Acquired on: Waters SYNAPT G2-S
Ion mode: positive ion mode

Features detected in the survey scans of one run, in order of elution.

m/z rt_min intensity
383.158 5.37 6.9e2
278.119 5.37 6.1e2
412.117 5.37 5.9e2
401.203 5.39 1.2e3
455.172 5.39 1.1e3
366.128 5.39 7.2e2
600.281 5.39 5.2e2
120.081 5.40 2.8e3
245.089 5.40 2.5e3
377.142 5.40 2.4e3
166.086 5.40 2.4e3
223.108 5.40 2.2e3
419.212 5.40 1.3e3
355.161 5.40 1.3e3
373.209 5.40 6.0e2
359.265 5.40 5.9e2
231.170 5.43 8.2e3
460.960 5.43 2.8e3
253.152 5.43 1.1e3
580.910 5.43 9.9e2
444.985 5.43 8.5e2
316.190 5.43 8.3e2
246.123 5.43 7.7e2
399.176 5.43 5.4e2
187.108 5.43 5.2e2
618.272 5.43 5.0e2
206.100 5.45 3.6e3
356.984 5.45 2.6e3
342.014 5.45 7.8e2
294.993 5.45 7.5e2
413.166 5.45 5.5e2
435.148 5.45 5.3e2
561.251 5.47 4.1e3
301.115 5.47 3.5e3
583.055 5.47 2.9e3
583.233 5.47 1.9e3
203.082 5.47 1.6e3
416.286 5.47 1.4e3
132.045 5.47 1.0e3
157.076 5.47 9.4e2
182.058 5.47 9.3e2
475.131 5.47 7.9e2
232.116 5.47 6.5e2
197.128 5.47 6.0e2
582.048 5.47 5.3e2
529.123 5.48 3.8e3
131.070 5.48 2.3e3
447.134 5.48 2.3e3
210.052 5.48 2.1e3
136.076 5.48 1.7e3
188.395 5.48 1.7e3
356.142 5.48 1.7e3
221.092 5.48 1.6e3
188.493 5.48 1.0e3
473.106 5.48 8.0e2
219.077 5.48 7.4e2
289.050 5.48 7.4e2
303.101 5.48 6.8e2
262.108 5.48 6.8e2
259.016 5.48 6.2e2
561.073 5.50 5.5e3
341.011 5.50 5.2e3
380.192 5.50 5.0e3
335.105 5.50 4.3e3
334.160 5.50 3.2e3
407.170 5.50 2.8e3
141.057 5.50 2.6e3
637.234 5.50 2.0e3
188.374 5.50 1.8e3
243.044 5.50 1.4e3
134.060 5.50 9.1e2
485.088 5.50 7.7e2
158.060 5.50 6.5e2
127.054 5.50 6.5e2
567.082 5.50 6.4e2
696.990 5.50 6.2e2
486.262 5.50 5.8e2
187.114 5.50 5.6e2
554.995 5.50 5.3e2
499.081 5.50 5.2e2
249.061 5.52 6.6e3
463.105 5.52 4.1e3
158.084 5.52 1.2e3
316.150 5.52 1.1e3
551.107 5.52 1.0e3
429.150 5.52 9.1e2
320.135 5.52 8.5e2
305.022 5.52 5.9e2
237.087 5.52 5.5e2
463.203 5.54 6.4e3
293.113 5.54 2.1e3
332.181 5.54 1.7e3
468.293 5.54 1.5e3
342.109 5.54 1.1e3
213.159 5.54 9.8e2
357.180 5.54 8.8e2
605.035 5.54 7.8e2
395.192 5.54 7.1e2
553.098 5.54 6.7e2
431.157 5.54 5.8e2
315.095 5.55 3.6e3
360.212 5.55 3.3e3
485.184 5.55 2.5e3
455.758 5.55 1.4e3
435.044 5.55 9.7e2
267.019 5.55 9.6e2
362.993 5.55 9.3e2
175.087 5.55 8.8e2
133.061 5.55 5.6e2
170.096 5.55 5.6e2
604.026 5.55 5.4e2
304.508 5.57 1.2e3
325.034 5.57 1.1e3
382.194 5.57 9.6e2
377.194 5.57 7.1e2
361.211 5.57 6.9e2
569.498 5.57 6.4e2
198.076 5.57 5.5e2
393.212 5.59 4.1e3
389.194 5.59 1.3e3
250.064 5.59 9.3e2
282.192 5.59 7.7e2
444.982 5.59 5.1e2
453.195 5.60 2.0e3
312.191 5.60 1.2e3
405.198 5.60 1.2e3
390.992 5.60 1.1e3
428.070 5.60 6.1e2
308.121 5.62 6.2e3
395.671 5.62 2.5e3
640.304 5.62 7.0e2
442.273 5.62 6.2e2
464.249 5.62 5.2e2
476.931 5.62 5.0e2
635.224 5.64 8.5e2
238.068 5.64 7.6e2
295.128 5.64 7.5e2
427.174 5.64 7.1e2
177.127 5.64 5.9e2
224.128 5.64 5.9e2
213.123 5.64 5.9e2
506.237 5.64 5.4e2
443.116 5.66 3.2e3
444.127 5.66 5.6e2
300.193 5.67 1.3e3
340.222 5.67 9.3e2
329.078 5.67 8.1e2
398.802 5.67 7.7e2
179.981 5.67 6.4e2
438.213 5.67 5.5e2
540.736 5.67 5.3e2
291.132 5.67 5.3e2
256.871 5.67 5.1e2
357.212 5.69 4.9e3
326.181 5.69 2.4e3
526.212 5.69 1.5e3
287.160 5.69 1.2e3
382.835 5.69 1.1e3
452.210 5.69 9.7e2
365.142 5.69 6.6e2
420.787 5.69 6.4e2
449.222 5.69 6.2e2
414.232 5.69 5.4e2
445.218 5.69 5.2e2
340.147 5.71 5.8e3
237.123 5.71 2.9e3
504.227 5.71 2.2e3
394.728 5.71 1.6e3
463.719 5.71 1.5e3
193.133 5.71 1.4e3
416.214 5.71 9.3e2
300.154 5.71 8.6e2
379.194 5.71 7.5e2
360.179 5.71 7.5e2
600.277 5.71 5.6e2
435.208 5.72 4.4e3
318.165 5.72 4.4e3
457.189 5.72 2.3e3
180.088 5.72 1.8e3
415.183 5.72 1.1e3
425.198 5.72 1.0e3
202.086 5.72 1.0e3
306.144 5.72 9.8e2
300.102 5.72 9.7e2
431.213 5.72 9.0e2
496.230 5.72 8.8e2
313.122 5.72 8.6e2
278.853 5.72 8.1e2
467.175 5.72 7.5e2
458.200 5.72 7.2e2
300.837 5.72 6.6e2
187.071 5.74 1.2e3
416.142 5.74 8.6e2
312.139 5.74 8.0e2
194.118 5.74 7.8e2
295.074 5.74 7.4e2
645.012 5.74 7.4e2
432.212 5.74 6.0e2
630.757 5.74 5.4e2
242.186 5.77 5.1e3
